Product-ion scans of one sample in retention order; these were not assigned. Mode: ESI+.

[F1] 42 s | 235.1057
strong (>30%): 151.0383 235.1060
medium (5-30%): 111.0531 131.9737
weak (<5%): 113.9631 175.0744 175.1115 189.0907 207.1362 211.9309 217.0856 217.1215 217.1585

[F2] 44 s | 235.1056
strong (>30%): 151.0385 235.1062
medium (5-30%): 111.0530 113.9632 131.9736
weak (<5%): 104.9596 151.0745 161.1307 175.0736 175.1102 179.1054 189.0898 189.1267 211.9312 217.0844 217.1027 217.1221 217.1589

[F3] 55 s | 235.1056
strong (>30%): 151.0386 235.1063
medium (5-30%): 111.0532
weak (<5%): 113.9634 131.9741 175.1113 179.1059 189.0913 189.1277 207.0530 217.0862 217.1224 217.1593

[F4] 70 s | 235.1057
strong (>30%): 151.0385 235.1059
medium (5-30%): 111.0531
weak (<5%): 131.9736 133.1000 161.0936 189.0907 193.1210 207.1007 211.9287 217.0847 217.1212 217.1580

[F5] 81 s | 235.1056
strong (>30%): 151.0385 235.1060
medium (5-30%): 111.0531
weak (<5%): 131.9734 175.0740 175.1115 189.0908 207.1029 217.0863 217.1216 217.1590

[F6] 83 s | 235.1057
strong (>30%): 151.0384 235.1061
medium (5-30%): 111.0532
weak (<5%): 131.9736 175.1109 175.1472 177.0888 179.1049 189.1259 189.1622 193.1214 217.0846 217.1220

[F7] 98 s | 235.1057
strong (>30%): 151.0385 235.1061
medium (5-30%): 111.0531
weak (<5%): 75.9875 131.9735 133.1001 147.1164 163.0736 189.1257 193.0857 199.1117 207.1004 217.1222 217.1586

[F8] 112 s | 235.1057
strong (>30%): 151.0386 235.1061
medium (5-30%): 111.0531
weak (<5%): 159.1173 175.0747 175.1116 175.1475 207.1007 217.1232 217.1587

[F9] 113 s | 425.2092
strong (>30%): 126.1272 359.2162 361.2222
medium (5-30%): 127.1304 360.2197
weak (<5%): 128.1340 425.2111

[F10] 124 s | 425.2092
strong (>30%): 126.1272 359.2159 361.2221
medium (5-30%): 127.1305 360.2187
weak (<5%): 60.0759 65.0961 83.0339 99.0309 110.0044 128.1337 178.2037 268.9936 354.6672 386.2448

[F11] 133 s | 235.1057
strong (>30%): 151.0385 235.1063
medium (5-30%): 111.0532
weak (<5%): 175.1112 189.0911 217.0853 217.1216

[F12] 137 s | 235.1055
strong (>30%): 151.0384 235.1059
medium (5-30%): 111.0530
weak (<5%): 175.1114 175.1475 217.0855 217.1221 217.1588

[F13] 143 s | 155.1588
strong (>30%): 121.0977 155.1589
medium (5-30%): 91.0538 92.0601
weak (<5%): 113.9633 131.9739

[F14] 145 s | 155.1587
strong (>30%): 121.0977 155.1584
medium (5-30%): 91.0538 92.0601
weak (<5%): 113.9633 131.9739

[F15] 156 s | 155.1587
strong (>30%): 121.0976 155.1586
medium (5-30%): 91.0538 92.0600
weak (<5%): 93.0663 131.9736

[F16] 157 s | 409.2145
strong (>30%): 126.1275
medium (5-30%): 127.1308 128.1342 359.2172 361.2225 409.2199
weak (<5%): 391.2086

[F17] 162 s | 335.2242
strong (>30%): 150.1273
medium (5-30%): 113.0892 132.9681 161.0210 167.0566 191.8015 196.0556 244.8279 300.7607 303.1397

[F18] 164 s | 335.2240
strong (>30%): 228.0578 293.0366 303.1414
medium (5-30%): 54.0851 77.9843 112.9321 128.0924 129.9005

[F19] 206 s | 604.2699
strong (>30%): 190.0830 193.1020 312.1185 315.1376
medium (5-30%): 168.1022 171.1200 314.1266 514.6545
weak (<5%): 55.0629 58.0103 70.9463 77.0934 80.8755 82.8962 104.1035 109.0550 119.0257 140.0566 182.8371 227.0533 244.2927 294.2666 365.8174 405.8675 558.4269

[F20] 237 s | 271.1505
strong (>30%): 165.0876 195.0981
medium (5-30%): 271.1500
weak (<5%): 241.1402

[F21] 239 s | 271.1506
strong (>30%): 165.0879 195.0983
medium (5-30%): 271.1508
weak (<5%): 241.1403

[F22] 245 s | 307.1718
strong (>30%): 185.1360 307.1733
weak (<5%): 262.1262 265.1006 279.1524

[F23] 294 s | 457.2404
strong (>30%): 325.1605 457.2348
medium (5-30%): 139.0725 181.0830 195.0980 209.0778 253.1402 267.1198
weak (<5%): 123.0410 165.0517 165.0871 179.1028 183.0623 197.0762 207.0979 223.0921 237.1455 251.0878 251.1233 255.1192 265.1036 265.1390 309.2015 313.1608 325.1289 369.1862 397.2160 428.2262

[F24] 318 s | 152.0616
strong (>30%): 152.0617
weak (<5%): 103.0538 127.0543 128.0575 145.0644 146.0677 150.0465

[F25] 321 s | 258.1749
strong (>30%): 167.0854 168.0880 169.0915

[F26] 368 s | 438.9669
strong (>30%): 115.9639 133.9696 133.9763 175.0276 307.1503 433.9230
medium (5-30%): 105.8790 123.0419 157.0168 181.0832 183.0621 193.0825 195.0988 207.0990 209.0785 223.0935 235.1287 239.1270 265.1037 267.1205 317.3020 325.1265 325.1617 351.1779 365.1579 365.1929 379.2096 420.8900

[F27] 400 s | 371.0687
strong (>30%): 225.9836 235.0400 343.0372 371.0683
medium (5-30%): 253.0504 258.9018 263.9330 286.9328 296.9955 310.9803 339.0119
weak (<5%): 178.0348 187.0914 197.9525 202.9834 243.9937 315.0060

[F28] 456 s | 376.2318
strong (>30%): 113.0591
medium (5-30%): 353.1637
weak (<5%): 79.9054 117.9205 125.8785 139.1441 157.1646 161.0854 176.8968 188.8730 190.9613 282.2928 320.9692

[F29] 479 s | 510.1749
strong (>30%): 177.0876 196.0056 358.0702
medium (5-30%): 109.0021 133.9698 207.0986 214.0163 368.0695 376.0835 404.1080
weak (<5%): 78.0864 183.9238 196.9434 288.3159

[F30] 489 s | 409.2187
strong (>30%): 123.0412 181.0830 193.0830 237.1091 409.2137
medium (5-30%): 137.0573 171.1382 177.0885 179.1041 195.0996 209.0789 223.0945 235.1306 251.1260 279.1565 289.2138 291.1573 293.1725 295.1527 295.1871 321.2026 335.1838 335.2208 347.2562 349.1979 349.2348 355.1030 391.2551

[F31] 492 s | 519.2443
strong (>30%): 165.0878 195.0983
medium (5-30%): 163.0721 177.0878 207.0982 239.1247 250.1028
weak (<5%): 206.0951 220.0744 220.0929 241.1405 249.1026 271.1501 283.1511

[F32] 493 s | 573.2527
strong (>30%): 123.0409 293.1325 325.1592 337.1583
medium (5-30%): 54.9320 55.9651 121.0465 137.0565 181.0825 195.0989 197.0776 211.0938 230.7611 231.1626 235.1292 237.1083 255.1199 295.1504 311.1434 327.6539 399.1701 443.2291 462.8461 499.3994 519.2135 550.0937 573.2510

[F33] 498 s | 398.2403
strong (>30%): 398.2402

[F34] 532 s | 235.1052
strong (>30%): 151.0385 235.1054
medium (5-30%): 111.0532
weak (<5%): 152.0418

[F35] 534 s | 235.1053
strong (>30%): 151.0384 235.1052
medium (5-30%): 111.0531
weak (<5%): 152.0417

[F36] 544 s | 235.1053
strong (>30%): 151.0385 235.1054
medium (5-30%): 111.0532

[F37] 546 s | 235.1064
strong (>30%): 151.0384 235.1052
medium (5-30%): 111.0531

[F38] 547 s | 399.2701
strong (>30%): 163.0719 165.0866 195.0972 296.2932
medium (5-30%): 61.9590 61.9900 70.8859 131.1241 149.0949 169.1449 177.0873 182.8400 189.1250 204.1023 348.2753 362.8953 381.3145

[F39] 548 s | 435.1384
strong (>30%): 407.1170 412.1222 430.1329
medium (5-30%): 375.2491 377.2643 389.1064 394.1118 435.1380
weak (<5%): 243.0467 257.0606 277.1766 333.2007 347.2908 351.0672 361.2318 369.0806 373.3052 377.2267

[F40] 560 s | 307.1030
strong (>30%): 153.1017 171.0744 307.1039
medium (5-30%): 116.9566 154.1053 155.1080 169.0789 170.0824
weak (<5%): 181.1328

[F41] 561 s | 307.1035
strong (>30%): 153.1018 171.0745 307.1041
medium (5-30%): 116.9568 154.1053 169.0788 170.0825
weak (<5%): 155.1081 181.1328 251.0404 279.0724

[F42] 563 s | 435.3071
strong (>30%): 347.2904 375.2492 377.2650 379.1285 417.2966
medium (5-30%): 193.0834 196.0641 263.1605 289.2476 291.2287 317.2066 319.1862 333.2019 347.2551 359.2537 361.2333 373.3058 375.2115 378.1261 407.1162
weak (<5%): 123.0798 153.0905 165.0870 177.0877 207.1335 277.1762 315.2635 377.2290

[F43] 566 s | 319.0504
strong (>30%): 319.0506
weak (<5%): 52.9188 54.0698 72.9964 109.1014 123.0340 123.0800 137.0960 163.1119 165.0544 173.8098 220.1249 223.1113 255.2094 261.1477 273.2206 301.2164 301.2518 302.1149 304.0289

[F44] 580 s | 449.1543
strong (>30%): 421.1328 426.1380 444.1487
medium (5-30%): 383.0953 403.1217 408.1252 449.1545
weak (<5%): 193.0831 243.0459 271.0773 365.0865 385.1114

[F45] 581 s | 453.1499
strong (>30%): 448.1452
medium (5-30%): 183.0624 207.0470 247.0412 248.0859 249.0937 262.1016 263.1078 275.0730 290.1326 350.1775 368.1892 412.1243 425.1276 430.1339 453.1511
weak (<5%): 193.0315 205.0323 223.0430 235.0789 247.0995 261.0572 289.1255 321.2397 327.0342 329.0493 348.1830 373.1945

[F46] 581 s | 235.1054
strong (>30%): 151.0385 235.1055
medium (5-30%): 111.0531
weak (<5%): 179.1049

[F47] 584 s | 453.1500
strong (>30%): 234.0704 235.0779 248.0854 425.1287 448.1449
medium (5-30%): 83.0487 193.0320 209.0264 233.0252 233.0830 246.0905 247.0781 249.0931 251.0738 262.1032 288.9829 289.0887 289.1235 290.1332 313.0203 315.0334 327.0334 329.0488 341.0481 369.0819 430.1346 443.1414 453.1500

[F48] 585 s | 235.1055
strong (>30%): 151.0385 235.1054
medium (5-30%): 111.0531
weak (<5%): 179.1062

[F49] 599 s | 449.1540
strong (>30%): 133.0643 361.3067 403.1219 421.1323 431.3116
medium (5-30%): 319.1895 319.2245 331.2596 377.2655 383.0969 385.1140 387.3236 389.3028 391.2818 417.2985 426.1364 444.1503
weak (<5%): 109.1016 111.0050 123.0802 169.0473 174.1072 249.1823 347.2557 361.2711 375.2513 391.3207 403.3205

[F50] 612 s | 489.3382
strong (>30%): 371.1614
medium (5-30%): 53.9909 57.0380 71.0061 80.9472 82.9440 109.1006 277.1760 321.2363 359.2514 373.1585 375.2480 379.2545 401.2988 429.2961 430.1433 435.1451

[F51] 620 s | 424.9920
strong (>30%): 424.9919
weak (<5%): 58.9826 72.0156 81.9992 91.0648 98.8915 98.9765 112.8664 175.1105 192.0358 192.1753 246.9926 247.1458 263.1513 357.1451 372.7556 409.9670 416.9381

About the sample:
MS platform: LTQ Orbitrap Elite
Run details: run type: standard; material: sea spray aerosol on filter
Project: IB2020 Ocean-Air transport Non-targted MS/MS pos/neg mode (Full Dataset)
